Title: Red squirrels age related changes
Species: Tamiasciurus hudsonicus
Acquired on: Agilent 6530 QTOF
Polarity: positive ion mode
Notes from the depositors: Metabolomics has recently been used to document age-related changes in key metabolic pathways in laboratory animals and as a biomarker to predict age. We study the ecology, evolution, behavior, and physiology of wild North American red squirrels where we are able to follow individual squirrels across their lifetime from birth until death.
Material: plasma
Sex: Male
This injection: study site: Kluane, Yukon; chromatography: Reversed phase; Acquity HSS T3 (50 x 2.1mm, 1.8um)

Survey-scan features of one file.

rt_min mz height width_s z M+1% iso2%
0.66 397.111 3.0e4 3 - - -
0.67 233.163 7.7e4 3 1 13 7
0.67 275.174 3.7e4 3 - - -
0.68 116.049 6.0e5 2 1 7 -
0.68 158.095 3.2e5 2 - - -
0.68 70.047 1.1e5 2 1 5 -
0.68 221.163 7.5e4 3 1 13 -
0.68 315.206 6.9e4 2 1 19 -
0.68 138.030 5.3e4 3 - - -
0.68 120.080 4.7e4 2 - - -
0.68 263.173 4.3e4 2 1 15 -
0.68 365.085 3.8e4 3 1 15 -
0.68 202.027 2.4e4 2 - - -
0.69 146.095 8.6e5 2 1 8 -
0.69 303.206 1.3e5 2 - - -
0.69 230.073 4.5e4 2 - - -
0.69 128.085 2.2e4 2 - - -
0.73 159.003 8.2e4 2 - - -
0.74 236.993 2.6e4 3 - - -
0.84 135.004 2.3e4 7 1 5 -
0.87 142.122 3.5e4 5 - - -
0.89 140.067 2.4e4 7 - - -
0.89 118.086 8.8e5 6 1 6 1
0.89 72.081 6.7e5 5 1 4 -
0.89 133.056 2.4e4 3 - - -
0.90 130.050 1.2e5 5 1 6 -
0.90 152.040 4.7e4 3 - - -
0.93 158.118 2.7e5 5 1 9 -
0.93 204.123 6.2e4 5 1 11 -
0.93 315.229 4.9e4 4 1 19 -
0.94 148.096 2.3e4 12 1 11 -
0.94 303.229 3.3e4 5 1 18 -
0.95 130.086 2.0e5 6 1 7 2
0.97 165.056 6.9e4 12 1 11 -
0.98 182.083 4.7e5 11 1 10 1
0.98 136.078 3.1e4 18 - - -
0.99 160.098 2.7e4 5 1 11 -
0.99 150.059 6.1e5 5 1 6 5
0.99 133.033 9.2e4 5 1 7 -
0.99 104.054 5.3e4 6 1 6 5
1.01 159.020 8.2e4 3 - - -
1.03 291.229 7.3e4 6 1 16 2
1.04 146.119 1.1e6 7 1 8 1
1.04 215.018 3.5e4 5 1 8 -
1.06 318.121 2.4e4 13 - - -
1.09 125.023 2.2e4 5 - - -
1.10 137.048 5.4e5 10 1 7 -
1.10 123.057 3.8e4 6 - - -
1.11 159.030 6.2e4 6 1 7 2
1.11 295.069 3.1e4 6 1 15 -
1.19 139.054 3.5e4 8 - - -
1.29 153.040 1.3e5 6 1 17 -
1.34 182.081 1.1e6 6 1 10 1
1.34 165.054 1.9e5 6 1 9 -
1.34 136.075 8.8e4 6 - - -
1.40 298.083 2.5e4 9 1 16 -
1.41 276.101 8.8e4 9 1 13 5
1.53 86.097 1.7e6 16 1 6 -
1.53 291.070 4.3e4 20 - - -
1.53 154.083 4.2e4 14 1 9 -
1.54 132.102 3.7e6 15 1 7 1
1.61 559.151 4.4e4 18 1 27 6
1.65 218.139 3.7e4 6 1 13 3
1.70 215.139 2.7e4 5 1 13 -
1.71 164.074 5.7e4 6 1 9 -
1.72 131.075 1.2e5 6 - - -
1.73 227.139 3.2e4 5 1 13 -
1.77 197.128 3.2e4 8 1 14 -
1.82 221.092 2.1e4 9 1 17 32
1.84 153.066 1.8e5 13 - - -
1.84 175.048 2.9e4 13 - - -
1.87 284.099 3.3e4 5 1 14 3
1.88 137.046 5.6e5 6 1 7 -
1.88 269.089 2.1e5 6 1 13 2
1.88 537.169 6.8e4 4 1 26 5
1.92 162.059 2.3e5 8 1 8 5
2.21 144.066 2.5e4 6 - - -
2.24 209.092 1.8e5 9 1 12 6
2.24 192.066 4.8e4 9 1 17 -
2.33 173.078 3.0e4 11 1 8 -
2.52 188.033 3.3e4 8 1 12 -
2.57 166.052 3.7e6 8 1 10 1
2.57 120.048 7.8e5 8 1 9 -
2.57 149.025 3.1e4 8 1 12 10
2.57 131.016 2.2e4 8 1 12 -
2.58 146.082 2.1e4 9 1 13 -
2.71 158.153 3.0e4 4 1 11 -
2.85 260.094 3.7e4 8 1 12 7
2.85 238.111 2.5e4 9 1 14 8
2.90 247.026 2.3e4 5 1 10 7
2.97 232.155 2.9e4 12 1 13 -
3.05 180.063 3.5e4 6 1 9 -
3.08 202.144 3.5e4 7 1 15 -
3.09 146.117 7.2e4 7 1 9 -
3.09 100.112 2.4e4 6 1 8 -
3.15 382.180 1.2e5 5 1 20 7
3.31 166.084 2.5e4 8 - - -
3.39 220.118 9.0e4 9 1 11 2
3.39 242.100 5.7e4 9 1 12 -
3.60 169.047 8.0e4 4 - - -
3.60 129.055 2.9e4 8 - - -
3.69 205.098 2.5e6 7 1 14 38
3.69 188.071 1.1e6 7 - - -
3.69 189.070 5.4e5 7 1 11 1
3.69 409.188 7.4e4 6 1 28 79
3.69 207.219 6.3e4 4 - - -
3.69 227.080 5.4e4 8 1 15 37
3.73 382.180 2.4e4 5 1 24 -
3.84 215.096 2.8e4 4 1 15 -
3.85 139.073 3.5e4 5 1 9 -
3.90 157.083 2.5e4 6 - - -
3.95 220.120 2.6e5 5 1 12 1
4.10 309.059 1.1e5 6 1 13 3
4.15 244.155 3.2e4 6 1 13 -
4.40 196.097 4.3e4 5 1 14 2
4.49 147.058 2.8e4 5 1 13 -
4.59 114.092 2.4e5 5 1 10 -
4.59 136.074 1.7e5 6 1 7 -
4.59 227.175 4.7e4 4 1 14 -
4.59 249.158 3.9e4 5 1 14 -
4.66 246.171 6.5e4 5 1 15 -
4.72 261.145 2.4e4 7 1 14 -
4.93 202.048 1.3e5 7 1 10 -
4.93 180.066 1.3e5 7 1 11 -
4.94 105.034 3.8e4 7 - - -
5.05 227.126 3.2e4 5 1 13 -
5.36 263.119 4.7e4 4 1 17 10
5.36 261.124 3.4e4 3 1 21 -
5.36 125.986 2.9e4 101 - - -
5.39 227.134 2.6e4 4 1 12 -
5.47 121.051 1.3e6 6 1 7 -
5.47 139.062 1.2e6 6 1 8 1
5.77 194.084 2.1e5 6 1 11 2
5.77 216.066 1.6e5 6 1 10 1
5.77 76.042 5.4e4 6 1 2 -
6.21 227.090 3.5e4 7 1 10 4
6.45 233.093 3.3e4 5 1 12 3
6.46 209.079 2.4e4 5 1 14 -
6.61 251.104 4.9e4 5 1 15 3
6.66 202.144 2.4e4 5 1 13 -
6.79 197.115 1.0e5 5 1 10 -
6.92 273.181 2.5e4 5 - - -
7.16 349.184 2.3e4 4 1 16 4
7.34 196.095 7.4e4 5 1 9 1
7.34 174.113 6.1e4 5 1 10 2
7.34 128.107 2.6e4 5 1 10 -
7.46 242.176 7.6e4 5 1 16 2
7.88 208.097 3.0e4 5 1 16 -
7.88 230.080 2.5e4 5 1 14 -
7.91 227.090 2.2e4 5 1 10 5
8.01 241.104 5.6e4 11 - - -
8.07 393.209 2.2e4 4 1 18 -
8.11 247.108 2.9e4 5 1 17 4
8.31 251.103 2.9e4 5 1 16 46
8.47 197.079 2.1e4 5 1 10 -
8.67 329.140 6.0e5 5 1 20 3
8.67 715.274 3.6e5 4 1 42 11
8.67 283.134 3.1e5 5 1 20 -
8.67 311.129 2.7e5 5 1 21 4
8.67 369.132 1.9e5 6 - - -
8.67 285.149 1.6e5 6 1 18 3
8.67 364.177 9.9e4 6 1 22 -
8.67 267.139 9.9e4 6 1 21 4
8.67 343.155 4.8e4 6 1 23 5
8.67 712.263 4.0e4 4 2 91 -
8.67 370.141 3.8e4 5 1 18 -
8.67 239.143 3.7e4 6 1 19 -
8.67 265.123 2.1e4 6 1 25 -
9.07 384.166 7.2e4 5 1 20 4
9.07 406.148 2.7e4 4 1 21 5
9.08 331.155 6.2e4 5 1 22 -
9.08 303.160 4.4e4 5 1 21 4
9.08 371.148 2.6e4 4 1 23 -
9.74 244.191 2.5e4 5 1 16 -
10.05 355.174 4.7e4 5 1 20 4
10.24 185.115 5.5e4 5 1 10 -
10.32 195.100 2.3e4 5 1 12 -
10.43 164.107 4.1e4 5 1 12 -
10.96 171.102 3.8e4 5 1 12 -
10.97 211.095 9.6e4 5 1 10 3
11.13 251.126 2.8e4 5 1 13 -
11.15 223.095 2.6e4 8 - - -
11.97 230.176 2.5e4 5 1 15 -
12.64 369.153 5.5e4 5 1 18 -
12.86 215.105 3.7e4 5 1 14 3
13.44 258.111 2.4e4 5 1 15 -
13.45 236.129 3.9e4 5 1 15 -
13.69 195.101 2.2e4 6 1 12 -
13.85 241.142 2.7e4 26 - - -
14.04 363.218 1.7e5 5 1 22 5
14.04 385.200 4.8e4 6 1 22 6
14.05 211.131 3.9e4 20 1 11 -
14.34 241.142 2.5e4 7 1 13 -
14.80 213.147 2.5e4 7 - - -
14.85 192.139 3.0e6 6 1 15 1
14.85 214.121 4.7e5 6 1 13 1
14.85 405.253 2.4e5 5 1 26 4
14.85 383.270 9.2e4 4 1 27 4
14.97 239.127 2.3e4 6 - - -
15.23 253.142 4.8e4 5 1 14 -
15.23 213.148 2.4e4 6 - - -
15.44 158.154 2.8e4 5 1 12 -
15.72 179.107 4.8e4 6 1 12 3
15.94 277.142 2.6e4 5 1 17 -
16.01 266.173 4.7e4 5 - - -
16.01 244.191 3.5e4 5 1 16 -
16.01 226.180 2.6e4 5 1 17 -
16.02 363.217 3.8e4 5 1 24 7
16.32 228.196 2.2e4 6 1 16 -
16.52 281.212 1.6e5 5 1 18 3
16.52 479.227 1.4e5 5 1 24 8
16.52 457.244 6.5e4 5 1 27 5
16.52 248.100 2.3e4 5 2 27 -
16.76 263.127 2.3e4 5 1 16 -
16.83 175.112 1.3e5 5 1 12 1
16.96 353.230 2.7e4 5 1 21 4
17.01 367.174 2.2e4 5 1 23 -
17.20 251.127 5.2e4 5 1 14 -
17.36 550.315 2.5e4 5 1 30 -
17.41 345.168 4.1e4 5 1 19 -
17.48 333.169 2.3e4 5 1 18 -
17.49 550.315 2.7e4 9 1 32 -
17.55 195.102 2.7e5 5 1 12 1
17.55 167.070 3.5e4 6 1 10 -
17.61 141.959 4.0e4 720 - - -
17.61 386.291 3.0e4 5 1 25 4
17.83 344.281 2.4e4 5 1 23 5
17.95 550.316 1.3e5 4 1 26 -
18.03 814.835 3.9e4 5 - - -
18.04 815.334 7.3e4 5 1 15 3
18.04 815.084 6.9e4 5 2 84 -
18.04 815.834 3.5e4 5 1 8 -
18.06 356.280 5.0e4 5 1 23 4
18.09 550.315 1.3e5 5 1 30 -
18.09 572.296 3.0e4 5 1 31 -
18.16 239.162 4.0e4 5 1 14 -
18.16 552.330 5.6e4 5 1 30 7
18.33 337.106 3.5e4 4 1 22 4
18.33 289.142 2.6e4 5 1 16 -
18.34 239.163 2.3e4 5 1 16 -
18.51 550.315 3.4e4 5 1 33 10
18.52 538.282 5.0e4 9 1 31 11
18.53 498.290 8.8e4 8 1 30 10
18.53 480.279 4.6e4 8 1 31 11
18.53 554.248 2.7e4 9 1 30 -
18.54 361.200 2.7e4 5 1 24 -
18.59 459.201 3.7e4 5 1 30 -
18.60 437.197 1.4e5 5 1 25 -
18.60 415.213 1.0e5 5 1 26 5
18.60 432.239 4.6e4 5 1 28 5
18.78 367.247 4.9e4 12 1 21 4
18.91 358.296 4.6e4 5 1 23 4
19.01 580.369 3.0e4 6 1 32 9
19.03 249.183 6.1e4 5 1 16 -
19.03 191.180 3.1e4 5 1 16 -
19.03 209.191 2.3e4 5 1 16 -
19.06 335.220 2.8e4 5 1 20 -
19.21 343.296 2.3e4 5 1 21 5
19.28 249.183 5.9e4 5 1 17 -
19.29 191.180 3.0e4 5 1 16 -
19.37 407.241 2.3e4 5 - - -
19.43 418.317 1.3e5 5 1 23 4
19.43 461.216 1.3e5 5 1 25 5
19.43 439.234 5.2e4 5 - - -
19.43 137.060 4.9e4 5 1 8 -
19.43 456.260 3.7e4 5 1 27 -
19.48 407.241 2.7e4 5 1 26 -
19.67 333.205 6.6e4 9 1 20 -
19.67 534.320 3.9e4 5 1 29 -
19.69 445.332 7.2e4 4 1 29 7
19.69 503.335 4.5e4 5 1 31 7
19.73 311.222 2.2e4 9 1 21 -
19.78 331.191 3.8e4 8 1 20 -
19.84 534.320 5.2e4 7 1 30 -
19.86 299.201 2.9e4 5 1 23 -
19.87 365.231 2.3e4 10 - - -
20.00 536.335 3.5e4 5 1 30 7
20.01 558.317 2.2e4 5 1 29 9
20.03 481.354 5.5e5 5 1 30 6
20.03 503.336 2.0e5 5 1 30 6
20.03 983.681 1.1e5 4 1 62 22
20.03 565.307 2.8e4 6 1 34 9
20.11 534.320 4.1e4 5 1 31 -
20.13 365.230 2.8e4 11 - - -
20.14 333.205 2.5e5 5 1 19 -
20.14 311.222 1.0e5 4 1 18 -
20.14 293.212 8.8e4 5 1 19 -
20.21 281.173 8.6e5 5 1 15 2
20.21 259.191 1.6e5 5 1 16 -
20.21 129.055 1.5e5 4 1 7 1
20.21 147.066 1.3e5 4 1 7 1
20.21 539.356 6.7e4 4 1 30 8
20.21 241.180 3.2e4 5 1 15 -
20.22 591.387 5.2e4 4 1 37 9
20.24 643.419 2.6e4 3 1 42 17
20.25 387.216 2.4e4 6 1 22 -
20.26 335.220 1.5e5 5 1 20 4
20.26 263.163 2.3e4 5 1 16 -
20.38 84.960 3.4e4 445 - - -
20.46 365.231 4.1e4 7 1 21 -
20.51 381.262 4.8e4 6 1 23 -
20.54 179.143 3.6e4 5 1 14 -
20.59 427.210 9.3e4 4 1 26 6
20.59 422.256 3.4e4 5 1 30 7
20.59 345.206 2.8e4 5 1 24 -
20.60 373.274 7.4e4 5 1 27 5
20.60 355.263 3.6e4 5 1 29 -
20.60 426.321 2.5e4 4 - - -
20.61 431.277 5.4e4 5 1 28 6
20.61 536.335 2.4e4 5 1 29 -
20.64 349.236 6.0e4 5 1 21 5
20.65 365.230 4.5e4 8 1 21 -
20.70 357.279 2.4e4 5 1 25 8
20.77 333.205 1.1e5 8 1 19 -
20.81 301.142 1.0e5 4 1 18 -
20.81 125.987 9.0e4 446 - - -
20.81 279.162 2.8e4 4 1 17 -
20.82 381.262 3.2e4 9 1 23 -
20.87 289.156 4.6e4 4 1 16 -
20.87 267.173 3.0e4 4 1 14 -
20.88 335.127 4.4e4 4 1 21 3
20.97 301.142 1.3e5 4 1 18 -
20.97 279.163 3.0e4 3 1 18 -
20.97 387.217 2.3e4 5 1 22 -
21.05 345.205 3.6e4 4 1 20 -
21.15 424.343 2.9e4 3 1 27 4
21.27 356.280 4.9e4 4 1 24 -
21.30 339.251 6.0e4 4 1 20 -
21.33 313.217 4.2e4 4 1 23 -
21.34 347.220 1.4e5 5 1 20 -
21.35 325.237 4.6e4 5 1 21 -
21.35 349.235 3.9e4 5 1 22 -
21.36 413.266 3.8e4 4 1 27 7
21.41 400.343 4.1e4 3 1 28 6
21.47 379.246 4.2e4 4 1 23 8
21.47 269.209 2.6e4 4 1 18 -
21.48 345.205 3.3e4 4 1 23 -
21.52 421.233 9.5e4 3 1 20 4
21.52 399.251 4.4e4 3 1 21 7
21.57 349.235 2.6e5 7 1 20 4
21.57 325.238 1.7e5 5 1 20 4
21.57 293.211 2.5e4 5 1 21 -
21.58 347.220 4.0e5 5 1 20 -
21.58 426.358 5.9e4 4 1 29 7
21.58 671.450 5.1e4 4 1 40 13
21.59 307.227 3.1e4 4 1 21 -
21.60 295.227 1.1e5 4 1 19 -
21.60 279.232 7.2e4 4 1 20 3
21.60 641.439 4.0e4 4 1 41 13
21.60 379.246 3.2e4 5 1 27 7
21.61 317.209 1.8e5 4 - - -
21.65 468.310 8.8e4 3 1 24 5
21.65 490.291 4.4e4 4 1 25 -
21.67 319.225 9.5e4 5 - - -
21.69 611.428 2.5e4 3 1 41 12
21.70 317.209 2.3e5 4 1 19 -
21.70 295.227 1.1e5 3 1 20 -
21.70 277.216 2.7e4 4 1 22 -
21.72 518.325 1.9e5 3 1 28 6
21.72 540.307 9.4e4 3 1 28 8
21.72 335.220 7.9e4 4 1 19 -
21.73 379.247 6.5e4 3 1 23 -
21.75 429.298 7.4e4 4 1 26 8
21.75 373.237 3.8e4 4 - - -
21.75 389.306 2.9e4 3 1 29 -
21.75 371.294 2.8e4 4 1 34 -
21.78 303.232 3.6e4 7 - - -
21.79 309.205 1.3e5 3 1 17 -
21.79 319.225 1.2e5 6 - - -
21.79 427.284 3.5e4 4 1 29 -
21.81 357.280 1.3e5 4 1 27 4
21.81 415.283 9.2e4 4 1 26 -
21.81 807.577 3.8e4 2 1 56 18
21.83 321.241 1.0e5 4 1 18 4
21.83 343.225 7.3e4 6 1 23 -
21.83 380.257 6.8e4 4 1 21 4
21.83 564.308 2.2e4 3 1 35 -
21.84 542.321 4.5e4 5 1 31 7
21.85 347.221 3.0e5 3 1 20 3
21.85 325.238 3.7e4 4 1 21 11
21.85 379.246 3.3e4 3 - - -
21.85 307.227 2.4e4 4 1 23 -
21.86 385.210 4.2e4 4 1 22 -
21.87 540.308 5.1e5 4 1 29 -
21.87 278.640 7.4e4 4 2 30 -
21.87 363.221 3.8e4 4 1 20 -
21.88 518.326 1.2e6 4 1 30 6
21.88 537.300 3.3e4 3 2 61 -
21.88 482.325 2.9e4 4 1 27 7
21.89 428.374 4.1e4 4 1 31 -
21.90 476.278 6.7e4 4 1 25 -
21.91 297.243 4.4e4 7 1 19 -
21.92 401.199 4.1e5 3 1 19 7
21.92 379.218 2.1e5 4 - - -
21.92 779.406 1.2e5 3 1 41 20
21.92 396.243 7.5e4 3 1 24 -
21.92 380.226 4.3e4 2 - - -
21.92 697.433 3.6e4 3 1 41 17
21.92 320.228 2.3e4 5 - - -
21.93 417.166 2.5e4 4 1 20 11
